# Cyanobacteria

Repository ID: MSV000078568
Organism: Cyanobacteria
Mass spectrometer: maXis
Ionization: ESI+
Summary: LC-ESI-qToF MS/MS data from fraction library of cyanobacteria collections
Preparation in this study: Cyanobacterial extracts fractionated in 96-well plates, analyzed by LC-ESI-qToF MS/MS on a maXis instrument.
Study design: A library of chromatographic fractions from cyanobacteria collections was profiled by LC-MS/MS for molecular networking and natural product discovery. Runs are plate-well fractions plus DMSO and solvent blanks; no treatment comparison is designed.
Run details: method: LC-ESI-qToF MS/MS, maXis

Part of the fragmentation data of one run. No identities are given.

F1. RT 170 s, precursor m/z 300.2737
BEGIN PEAKS
97.987[64]
137.065[100]
140.143[289]
141.147[141]
142.074[75]
162.972[154]
164.119[75]
178.165[66]
179.083[84]
179.103[63]
180.048[73]
180.979[120]
205.123[71]
208.081[68]
209.159[80]
223.133[73]
237.092[74]
245.184[67]
260.902[77]
274.099[71]
279.092[64]
300.277[999]
END PEAKS

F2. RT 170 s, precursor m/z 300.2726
BEGIN PEAKS
111.057[288]
140.145[999]
141.144[313]
153.093[293]
155.112[288]
185.060[288]
209.150[393]
221.118[264]
221.951[268]
223.095[343]
223.951[268]
224.099[293]
227.082[273]
235.167[403]
238.900[278]
240.761[264]
257.251[333]
263.735[423]
264.237[278]
275.200[323]
292.269[283]
298.106[283]
END PEAKS

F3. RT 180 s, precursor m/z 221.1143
BEGIN PEAKS
51.975[56]
109.100[69]
122.102[58]
130.055[56]
132.056[54]
136.085[54]
137.095[70]
138.045[66]
140.049[61]
141.042[54]
142.022[66]
143.031[61]
147.082[69]
148.012[59]
148.934[57]
149.054[106]
151.076[94]
165.090[999]
166.095[101]
169.065[67]
175.045[59]
191.074[60]
END PEAKS

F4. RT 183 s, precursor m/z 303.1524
BEGIN PEAKS
123.113[67]
129.990[69]
147.130[74]
151.083[76]
172.103[73]
173.057[83]
200.084[135]
204.056[70]
211.881[72]
222.093[74]
223.131[115]
223.958[148]
224.082[84]
227.141[94]
231.133[74]
245.084[73]
245.114[250]
249.116[82]
285.118[72]
301.134[174]
301.179[84]
303.157[999]
END PEAKS

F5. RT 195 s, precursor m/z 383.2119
BEGIN PEAKS
130.065[57]
133.087[48]
138.068[69]
167.086[49]
169.153[48]
189.057[62]
203.104[999]
203.144[107]
204.107[132]
205.108[74]
214.161[46]
219.102[61]
221.117[191]
222.119[46]
285.091[45]
291.157[46]
293.086[50]
301.157[59]
303.107[63]
303.159[47]
308.162[45]
383.214[69]
END PEAKS

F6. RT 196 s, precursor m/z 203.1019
BEGIN PEAKS
119.032[18]
131.047[20]
137.062[18]
138.061[17]
139.113[22]
140.831[19]
145.899[22]
155.975[17]
162.979[23]
163.113[27]
170.086[22]
176.144[19]
177.123[18]
178.989[17]
182.083[19]
182.962[17]
183.064[18]
186.079[25]
191.079[21]
191.107[20]
192.090[26]
203.104[999]
END PEAKS

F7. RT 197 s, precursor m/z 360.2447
BEGIN PEAKS
149.060[30]
180.137[442]
181.122[158]
201.082[31]
203.104[999]
204.111[127]
221.112[131]
315.194[40]
END PEAKS

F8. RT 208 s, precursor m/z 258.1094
BEGIN PEAKS
108.042[182]
122.058[82]
137.081[634]
150.088[199]
152.068[474]
163.111[76]
164.104[145]
169.072[290]
170.964[82]
177.073[94]
178.121[157]
179.130[426]
180.132[126]
187.071[81]
194.115[344]
196.958[90]
197.979[79]
201.062[103]
211.120[98]
248.119[103]
256.262[170]
258.113[999]
END PEAKS

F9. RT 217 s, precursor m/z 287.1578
BEGIN PEAKS
107.053[515]
116.107[402]
134.976[474]
159.075[474]
179.965[443]
191.137[474]
197.129[463]
197.162[474]
205.055[474]
219.099[597]
226.007[432]
231.130[474]
247.076[422]
247.161[463]
253.210[443]
255.120[474]
257.132[515]
266.102[494]
267.175[536]
285.132[453]
285.185[999]
285.274[742]
END PEAKS

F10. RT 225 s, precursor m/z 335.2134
BEGIN PEAKS
106.071[418]
109.107[451]
115.037[410]
133.096[369]
181.086[393]
212.072[557]
214.915[426]
222.120[483]
234.104[434]
240.107[377]
247.107[467]
258.278[549]
259.131[999]
261.149[426]
272.864[401]
279.162[442]
279.205[418]
287.205[393]
317.181[475]
320.222[426]
332.657[516]
333.163[467]
END PEAKS

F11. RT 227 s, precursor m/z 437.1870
BEGIN PEAKS
117.086[809]
134.974[650]
137.023[634]
169.091[682]
181.102[903]
207.011[714]
220.072[825]
242.140[634]
246.985[714]
253.140[634]
273.015[650]
275.210[698]
298.139[634]
299.371[619]
313.072[951]
355.191[682]
359.223[682]
372.667[698]
434.667[634]
435.203[888]
435.233[999]
435.289[872]
END PEAKS

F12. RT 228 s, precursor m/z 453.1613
BEGIN PEAKS
153.051[105]
187.114[59]
221.112[80]
267.074[64]
289.107[69]
308.907[62]
329.117[64]
338.215[59]
347.867[61]
352.653[59]
370.132[82]
371.261[62]
374.067[75]
383.142[65]
386.245[70]
409.237[62]
413.268[102]
414.276[74]
427.149[64]
431.243[59]
451.222[97]
453.167[999]
END PEAKS

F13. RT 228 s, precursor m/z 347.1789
BEGIN PEAKS
130.161[93]
133.983[66]
139.021[63]
161.096[56]
175.116[59]
180.067[99]
185.097[71]
187.076[78]
188.921[60]
189.843[58]
190.129[58]
203.144[226]
204.155[60]
219.173[999]
220.180[171]
263.137[74]
273.150[118]
283.206[66]
327.242[58]
345.166[143]
345.233[66]
347.184[283]
END PEAKS

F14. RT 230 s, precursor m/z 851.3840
BEGIN PEAKS
158.967[53]
177.128[50]
208.101[62]
241.070[63]
334.896[49]
348.183[57]
377.229[66]
413.260[49]
433.245[57]
437.110[73]
437.193[999]
438.200[291]
439.197[136]
457.167[63]
464.944[51]
543.190[66]
585.265[63]
657.124[54]
666.400[55]
695.142[71]
785.721[57]
807.991[58]
END PEAKS

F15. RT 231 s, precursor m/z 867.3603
BEGIN PEAKS
132.983[72]
175.087[71]
219.034[58]
265.959[77]
366.836[54]
401.214[62]
437.147[58]
437.194[266]
438.210[58]
453.166[999]
454.171[308]
455.171[210]
456.178[61]
457.172[54]
457.219[57]
523.699[64]
535.223[60]
614.052[55]
671.145[52]
738.872[64]
767.195[55]
862.675[65]
END PEAKS

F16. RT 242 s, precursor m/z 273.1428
BEGIN PEAKS
109.074[75]
129.124[74]
133.100[128]
135.082[111]
147.110[74]
157.105[77]
160.899[72]
169.971[86]
173.140[88]
176.157[78]
176.968[72]
197.132[85]
209.950[74]
211.150[86]
215.144[162]
227.177[140]
231.173[75]
235.103[82]
271.074[78]
271.129[159]
271.264[74]
273.146[999]
END PEAKS

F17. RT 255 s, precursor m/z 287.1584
BEGIN PEAKS
95.089[63]
123.120[63]
141.117[71]
143.088[78]
144.105[53]
151.061[97]
163.068[78]
174.934[60]
182.975[58]
183.077[63]
197.013[68]
217.088[91]
220.928[58]
224.975[63]
233.027[57]
239.149[91]
268.098[73]
268.274[71]
285.279[152]
285.305[57]
287.161[999]
END PEAKS

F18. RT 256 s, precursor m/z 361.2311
BEGIN PEAKS
141.141[52]
151.039[55]
153.083[54]
171.138[68]
188.073[66]
189.169[62]
203.138[52]
211.108[66]
215.178[62]
235.149[62]
236.038[71]
243.100[59]
261.078[55]
287.160[236]
291.232[92]
303.100[68]
305.165[58]
314.178[65]
315.955[52]
317.207[88]
359.191[61]
361.234[999]
END PEAKS

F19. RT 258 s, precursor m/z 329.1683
BEGIN PEAKS
97.070[116]
108.097[89]
137.025[79]
161.134[75]
173.122[101]
214.915[69]
215.137[79]
216.066[103]
221.005[111]
237.159[53]
249.144[79]
263.162[85]
279.161[99]
285.191[81]
285.225[81]
287.163[999]
288.164[85]
289.169[71]
305.144[99]
327.155[103]
329.172[419]
END PEAKS

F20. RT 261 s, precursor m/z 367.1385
BEGIN PEAKS
101.003[110]
135.077[57]
147.079[62]
185.143[80]
204.158[91]
233.073[61]
240.977[71]
257.161[57]
265.035[65]
270.146[59]
273.884[55]
287.161[999]
288.164[180]
289.166[96]
291.197[80]
293.106[68]
303.232[67]
337.201[54]
352.230[71]
352.290[72]
365.109[71]
365.198[72]
END PEAKS

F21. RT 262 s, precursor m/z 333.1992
BEGIN PEAKS
114.093[527]
133.101[749]
141.068[583]
158.966[736]
191.142[541]
213.015[527]
226.165[611]
243.020[569]
244.138[708]
248.965[611]
252.734[763]
252.905[763]
253.184[763]
264.889[597]
284.872[805]
285.141[888]
289.181[999]
294.976[527]
314.083[541]
317.201[555]
331.143[624]
331.187[680]
END PEAKS

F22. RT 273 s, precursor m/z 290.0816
BEGIN PEAKS
93.066[68]
100.073[73]
116.104[71]
131.085[78]
133.103[79]
135.119[87]
149.021[84]
156.138[999]
157.141[190]
164.151[70]
188.860[67]
191.018[81]
201.124[70]
234.028[68]
254.186[81]
258.154[76]
269.910[75]
273.143[71]
273.219[68]
286.096[64]
287.144[76]
290.084[237]
END PEAKS

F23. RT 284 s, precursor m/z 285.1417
BEGIN PEAKS
110.107[68]
162.968[53]
174.095[69]
177.112[56]
177.170[65]
186.109[61]
198.141[63]
199.142[72]
200.930[59]
207.106[68]
218.098[72]
225.148[55]
225.944[71]
229.062[56]
249.188[56]
259.089[59]
261.049[68]
265.136[58]
276.118[63]
283.129[63]
283.170[61]
285.146[999]
END PEAKS

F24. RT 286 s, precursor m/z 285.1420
BEGIN PEAKS
119.089[429]
133.096[402]
139.134[999]
143.089[504]
147.111[327]
156.102[420]
161.131[411]
183.118[383]
188.000[345]
189.087[336]
189.211[327]
195.172[504]
201.045[411]
217.097[523]
251.200[355]
260.121[345]
268.304[327]
278.125[327]
283.155[271]
283.186[551]
END PEAKS

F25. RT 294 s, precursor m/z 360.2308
BEGIN PEAKS
119.086[47]
132.085[45]
140.053[131]
145.116[47]
151.076[44]
153.054[65]
155.086[44]
157.093[54]
166.073[55]
167.071[44]
168.062[46]
187.073[88]
226.959[44]
249.047[51]
260.148[46]
260.204[46]
279.178[55]
323.197[45]
326.199[45]
328.209[96]
358.213[45]
360.236[999]
END PEAKS

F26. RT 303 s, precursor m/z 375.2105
BEGIN PEAKS
133.063[40]
136.120[68]
143.084[54]
202.082[45]
219.142[49]
229.933[40]
299.170[39]
301.177[39]
305.140[46]
307.973[42]
309.119[44]
311.106[40]
314.157[42]
316.064[51]
329.144[73]
332.936[39]
338.060[46]
347.216[40]
348.226[81]
373.194[169]
373.281[39]
375.213[999]
END PEAKS

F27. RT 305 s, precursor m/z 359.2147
BEGIN PEAKS
123.089[49]
128.052[42]
128.082[43]
140.145[48]
170.920[48]
219.095[43]
220.933[46]
230.084[54]
242.124[49]
282.907[46]
285.184[52]
286.180[49]
288.922[67]
289.069[48]
291.133[52]
300.914[44]
323.104[48]
351.129[43]
357.116[45]
357.220[45]
357.284[48]
359.219[999]
END PEAKS

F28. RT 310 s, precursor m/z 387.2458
BEGIN PEAKS
161.129[66]
191.144[42]
195.174[40]
208.137[62]
218.156[46]
273.962[47]
308.982[55]
309.133[42]
313.148[40]
322.070[55]
327.263[59]
331.154[42]
338.693[69]
346.216[67]
360.247[40]
367.204[40]
372.389[48]
373.726[46]
384.226[30]
385.176[46]
385.214[47]
387.250[999]
END PEAKS

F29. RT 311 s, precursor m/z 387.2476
BEGIN PEAKS
123.115[49]
134.998[65]
149.020[65]
204.080[55]
209.105[59]
243.068[71]
283.207[68]
307.113[69]
311.164[54]
319.190[49]
324.312[65]
348.897[49]
371.228[55]
384.219[51]
385.144[58]
385.191[57]
385.225[119]
385.331[55]
387.250[999]
END PEAKS

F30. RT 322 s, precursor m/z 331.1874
BEGIN PEAKS
107.085[105]
157.098[77]
161.051[84]
168.941[74]
172.935[74]
188.161[71]
209.140[79]
214.829[109]
216.978[74]
227.157[110]
239.177[71]
255.172[109]
265.198[98]
283.204[81]
286.201[90]
289.174[76]
306.888[74]
313.181[90]
313.949[72]
329.186[81]
329.248[210]
331.187[999]
END PEAKS

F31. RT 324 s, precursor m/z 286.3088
BEGIN PEAKS
77.040[426]
110.968[536]
123.917[646]
126.100[767]
173.142[695]
201.077[621]
216.146[548]
226.123[755]
246.035[426]
253.200[451]
267.191[512]
269.263[439]
286.313[999]
END PEAKS

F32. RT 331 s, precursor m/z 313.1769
BEGIN PEAKS
165.020[48]
169.017[47]
201.069[56]
201.128[69]
209.136[50]
216.056[46]
239.165[56]
247.161[56]
251.212[43]
253.122[60]
257.117[57]
269.081[48]
271.168[52]
273.108[63]
284.293[52]
293.168[67]
296.962[48]
311.179[95]
311.249[89]
313.178[999]
END PEAKS

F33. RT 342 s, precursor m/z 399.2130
BEGIN PEAKS
131.048[53]
135.074[43]
185.136[51]
207.911[48]
222.975[57]
231.182[41]
256.259[38]
259.057[37]
279.202[56]
283.263[41]
287.127[48]
289.171[43]
291.113[39]
302.955[46]
325.143[46]
333.935[47]
353.127[46]
357.237[42]
362.988[54]
380.237[38]
397.200[102]
399.214[999]
END PEAKS

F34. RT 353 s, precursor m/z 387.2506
BEGIN PEAKS
107.961[65]
111.118[77]
120.075[57]
141.066[72]
148.046[62]
149.024[63]
188.953[57]
202.167[78]
207.137[69]
209.043[57]
210.097[72]
213.992[68]
214.843[66]
288.301[62]
309.211[69]
319.875[83]
322.843[65]
341.224[62]
347.031[63]
347.661[60]
385.233[505]
387.249[999]
END PEAKS

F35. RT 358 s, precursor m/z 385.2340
BEGIN PEAKS
109.064[93]
169.202[77]
195.033[72]
209.118[108]
214.050[91]
216.040[74]
226.153[81]
241.048[91]
241.079[97]
249.911[93]
259.133[70]
265.194[101]
270.931[75]
318.176[74]
342.892[75]
343.209[85]
363.060[99]
363.253[70]
371.223[116]
383.203[85]
383.231[217]
385.232[999]
END PEAKS

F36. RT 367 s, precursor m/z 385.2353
BEGIN PEAKS
145.096[76]
167.048[73]
182.067[85]
227.139[74]
244.969[70]
260.070[73]
260.172[67]
265.184[74]
284.214[85]
299.807[84]
308.165[89]
317.203[70]
318.933[76]
345.865[70]
347.158[85]
351.255[68]
356.913[63]
364.943[65]
371.217[73]
383.129[71]
383.228[247]
385.235[999]
END PEAKS

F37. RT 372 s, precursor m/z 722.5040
BEGIN PEAKS
121.063[243]
215.044[217]
226.953[223]
248.206[228]
270.973[243]
301.136[228]
303.152[243]
329.166[212]
365.121[212]
373.197[238]
376.861[238]
379.915[212]
399.209[238]
425.196[414]
430.824[316]
447.179[285]
454.837[223]
501.959[285]
569.184[243]
623.845[217]
702.306[238]
722.501[999]
END PEAKS

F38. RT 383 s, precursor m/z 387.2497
BEGIN PEAKS
139.008[67]
141.068[57]
158.969[81]
181.099[55]
194.012[60]
239.182[52]
249.141[58]
250.755[85]
289.174[73]
317.159[49]
342.803[70]
363.139[66]
383.659[54]
385.235[433]
387.248[999]
END PEAKS

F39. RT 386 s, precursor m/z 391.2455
BEGIN PEAKS
149.027[65]
152.061[56]
193.098[53]
208.146[55]
216.087[61]
223.066[58]
230.099[67]
235.097[56]
239.124[182]
240.122[56]
288.849[62]
290.888[56]
305.150[64]
315.152[61]
317.171[95]
373.235[89]
373.284[56]
388.288[62]
389.103[89]
389.182[57]
389.262[230]
391.247[999]
END PEAKS

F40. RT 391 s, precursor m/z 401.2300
BEGIN PEAKS
130.112[27]
143.105[40]
147.118[28]
149.128[26]
151.044[32]
207.108[32]
215.140[25]
230.103[33]
246.100[26]
257.157[30]
259.139[27]
262.923[30]
275.010[30]
283.255[53]
286.944[25]
300.013[28]
328.108[28]
359.273[35]
363.161[28]
399.213[367]
399.291[36]
401.229[999]
END PEAKS

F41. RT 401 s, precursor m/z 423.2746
BEGIN PEAKS
142.024[69]
194.127[86]
219.030[72]
220.936[84]
259.087[109]
263.167[71]
269.108[71]
270.769[79]
275.148[89]
279.161[244]
280.163[293]
281.169[288]
284.182[95]
288.922[137]
295.189[86]
319.275[69]
404.200[72]
419.309[81]
420.270[91]
421.238[130]
421.361[74]
423.269[999]
END PEAKS

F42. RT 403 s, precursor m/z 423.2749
BEGIN PEAKS
175.110[56]
194.132[59]
199.127[61]
205.050[52]
207.127[52]
237.142[78]
247.124[70]
256.712[52]
261.115[57]
279.158[232]
280.164[277]
281.170[292]
282.176[62]
284.907[54]
288.918[73]
307.189[85]
308.194[142]
345.267[57]
363.163[55]
380.064[55]
421.246[103]
423.271[999]
END PEAKS

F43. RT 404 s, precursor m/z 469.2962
BEGIN PEAKS
133.086[84]
147.081[113]
156.141[90]
239.948[101]
250.942[88]
288.168[98]
310.157[84]
318.831[86]
332.948[88]
354.970[94]
357.193[90]
393.392[96]
401.225[90]
404.232[88]
416.023[140]
423.201[103]
425.189[105]
425.792[105]
451.356[82]
467.151[111]
467.538[111]
469.290[999]
END PEAKS

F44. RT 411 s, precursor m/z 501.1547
BEGIN PEAKS
116.052[167]
172.114[127]
172.139[42]
173.118[34]
174.115[38]
226.950[32]
236.051[33]
262.918[34]
265.159[36]
282.038[79]
298.067[42]
300.048[72]
362.928[66]
383.107[33]
387.263[40]
411.263[34]
421.222[36]
435.280[34]
441.312[40]
455.163[56]
457.164[45]
501.151[999]
END PEAKS

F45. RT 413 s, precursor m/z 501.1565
BEGIN PEAKS
116.053[65]
172.114[471]
203.129[43]
222.156[49]
226.954[173]
265.056[41]
282.039[36]
304.048[38]
316.876[37]
362.926[69]
383.278[53]
415.293[41]
422.231[38]
455.166[48]
457.159[52]
457.251[38]
458.171[40]
481.277[38]
484.311[53]
499.248[42]
499.319[40]
501.151[999]
END PEAKS

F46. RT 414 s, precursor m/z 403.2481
BEGIN PEAKS
131.085[52]
145.102[51]
152.060[55]
161.063[50]
171.062[61]
175.112[51]
179.138[61]
203.103[50]
260.171[55]
280.158[48]
293.172[57]
309.719[50]
325.140[50]
342.186[52]
342.853[51]
346.236[52]
348.209[48]
365.012[67]
400.221[53]
401.191[97]
401.229[125]
403.246[999]
END PEAKS

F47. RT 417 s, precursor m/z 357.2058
BEGIN PEAKS
132.969[61]
155.111[55]
177.101[51]
187.075[58]
188.078[64]
189.125[55]
194.102[50]
198.112[53]
206.097[54]
220.936[62]
221.128[65]
240.916[50]
281.074[55]
310.020[55]
332.160[56]
338.372[82]
339.190[121]
341.388[62]
355.247[56]
355.280[61]
355.318[59]
357.202[999]
END PEAKS

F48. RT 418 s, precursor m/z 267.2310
BEGIN PEAKS
82.034[57]
109.103[63]
121.064[69]
130.992[75]
131.081[66]
148.019[77]
148.080[74]
149.096[72]
155.992[57]
156.139[500]
157.148[99]
177.090[63]
181.015[62]
187.151[90]
212.137[72]
219.097[81]
223.211[82]
231.207[54]
237.142[57]
251.210[77]
264.732[72]
267.229[999]
END PEAKS

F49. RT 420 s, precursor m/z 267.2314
BEGIN PEAKS
101.073[21]
113.132[26]
128.041[21]
135.017[21]
147.120[22]
156.140[159]
159.114[32]
179.106[23]
181.961[25]
188.110[22]
189.086[22]
189.117[24]
198.942[29]
207.144[22]
208.093[29]
210.015[21]
220.921[23]
221.155[28]
223.008[22]
223.206[22]
265.211[22]
267.230[999]
END PEAKS

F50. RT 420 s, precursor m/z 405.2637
BEGIN PEAKS
149.023[76]
159.116[61]
160.084[77]
175.109[60]
212.091[61]
221.140[55]
273.029[62]
274.036[55]
279.119[80]
305.034[56]
319.189[82]
328.241[57]
340.124[66]
341.121[107]
347.148[56]
356.088[57]
359.101[61]
359.127[74]
387.253[219]
388.257[82]
403.250[277]
405.260[999]
END PEAKS

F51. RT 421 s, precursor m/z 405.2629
BEGIN PEAKS
155.029[89]
158.109[91]
175.112[78]
198.101[159]
273.026[109]
275.138[89]
279.143[78]
292.123[89]
308.219[78]
338.074[116]
353.090[98]
356.088[148]
359.097[85]
363.820[82]
370.182[85]
372.083[114]
387.249[404]
388.255[119]
402.284[80]
403.244[378]
403.364[87]
405.259[999]
END PEAKS

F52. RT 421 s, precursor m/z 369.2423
BEGIN PEAKS
147.086[629]
158.101[543]
163.003[493]
191.150[530]
206.023[740]
211.098[616]
217.055[691]
233.071[580]
239.147[493]
270.896[580]
288.925[555]
290.068[999]
301.147[555]
309.196[789]
310.215[740]
311.213[691]
322.651[654]
328.233[666]
329.189[530]
330.212[616]
351.298[629]
366.280[616]
END PEAKS

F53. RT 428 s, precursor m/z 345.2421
BEGIN PEAKS
124.082[18]
135.082[14]
143.081[17]
155.104[14]
157.097[14]
165.131[14]
172.110[14]
173.135[17]
181.103[19]
196.115[15]
203.177[19]
236.955[16]
253.192[15]
266.295[13]
267.227[101]
268.230[19]
284.216[16]
327.231[15]
329.201[15]
340.195[14]
343.222[16]
345.240[999]
END PEAKS

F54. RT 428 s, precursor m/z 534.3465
BEGIN PEAKS
116.053[47]
118.049[55]
128.145[57]
129.987[62]
195.146[48]
196.120[44]
204.087[129]
207.099[49]
216.923[43]
218.956[38]
265.971[48]
289.816[45]
319.219[49]
412.254[40]
439.994[43]
445.046[39]
465.235[41]
471.691[66]
497.214[43]
532.298[40]
532.333[63]
534.341[999]
END PEAKS

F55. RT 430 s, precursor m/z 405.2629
BEGIN PEAKS
97.102[47]
131.083[40]
159.107[48]
223.132[52]
235.093[44]
238.068[53]
246.056[42]
257.226[42]
293.213[42]
318.906[55]
341.224[48]
342.128[40]
369.727[48]
373.290[40]
387.252[205]
388.253[54]
389.199[69]
393.207[45]
402.363[40]
403.069[42]
403.246[103]
405.260[999]
END PEAKS

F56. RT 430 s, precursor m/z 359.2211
BEGIN PEAKS
125.064[133]
129.070[110]
135.040[75]
143.074[80]
147.113[73]
155.088[123]
170.067[88]
181.109[110]
189.133[84]
193.086[79]
203.138[79]
220.934[84]
235.063[84]
248.205[77]
249.165[88]
281.168[88]
284.340[105]
294.206[92]
315.216[105]
337.188[92]
357.265[84]
359.221[999]
END PEAKS

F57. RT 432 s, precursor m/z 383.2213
BEGIN PEAKS
116.087[35]
119.089[41]
139.085[39]
143.084[37]
154.975[39]
161.116[48]
178.960[50]
201.095[36]
262.074[39]
287.203[41]
310.305[38]
312.173[36]
324.320[47]
327.222[36]
335.728[34]
335.867[36]
342.150[43]
345.190[42]
364.143[37]
365.268[38]
381.199[68]
383.219[999]
END PEAKS

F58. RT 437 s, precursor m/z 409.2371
BEGIN PEAKS
116.055[112]
133.105[72]
172.006[105]
196.105[70]
197.111[87]
213.145[85]
229.130[75]
245.232[80]
298.911[73]
328.988[77]
330.944[93]
339.201[75]
343.220[75]
345.236[132]
350.192[77]
359.895[83]
367.206[72]
373.229[72]
389.193[226]
407.194[102]
407.243[117]
409.234[999]
END PEAKS

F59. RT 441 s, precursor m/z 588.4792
BEGIN PEAKS
130.158[390]
157.085[74]
158.961[55]
174.857[51]
177.125[93]
189.125[103]
227.137[54]
239.140[81]
241.118[54]
255.166[61]
261.141[51]
286.307[57]
295.204[206]
296.213[51]
328.032[72]
366.140[51]
383.046[58]
403.261[317]
404.261[112]
459.324[999]
460.329[404]
588.475[707]
END PEAKS

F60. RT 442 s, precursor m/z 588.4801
BEGIN PEAKS
130.159[191]
138.998[43]
158.969[42]
177.127[64]
202.206[43]
203.138[37]
222.145[38]
229.159[75]
239.140[64]
253.161[49]
259.196[40]
292.151[38]
295.207[201]
297.210[46]
343.020[45]
362.927[41]
403.261[363]
404.263[157]
459.325[999]
460.329[441]
461.343[96]
588.476[717]
END PEAKS

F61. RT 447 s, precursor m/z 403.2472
BEGIN PEAKS
135.001[55]
135.077[68]
195.060[62]
217.126[55]
232.119[79]
234.094[62]
236.089[63]
240.142[55]
248.898[81]
319.230[49]
329.163[55]
343.156[58]
385.894[65]
400.373[62]
401.236[138]
403.243[999]
END PEAKS

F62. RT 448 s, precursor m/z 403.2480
BEGIN PEAKS
129.992[60]
156.139[47]
187.149[57]
195.099[62]
196.101[50]
218.006[46]
218.124[49]
226.958[55]
229.055[53]
234.094[96]
261.122[49]
265.215[102]
305.212[49]
329.180[51]
366.261[51]
369.280[46]
385.394[45]
400.322[45]
401.229[143]
401.269[55]
401.302[46]
403.247[999]
END PEAKS

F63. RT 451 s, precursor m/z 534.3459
BEGIN PEAKS
116.051[175]
118.048[73]
155.035[96]
172.115[151]
173.077[99]
188.155[82]
200.959[78]
329.258[96]
343.233[94]
362.917[76]
412.241[76]
419.831[92]
443.146[87]
465.226[80]
474.110[89]
491.172[75]
503.763[76]
519.498[73]
531.175[245]
532.176[219]
532.318[106]
534.342[999]
END PEAKS
